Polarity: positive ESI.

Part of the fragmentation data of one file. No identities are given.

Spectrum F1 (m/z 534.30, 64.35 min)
++++ (50-100%): 534.3000
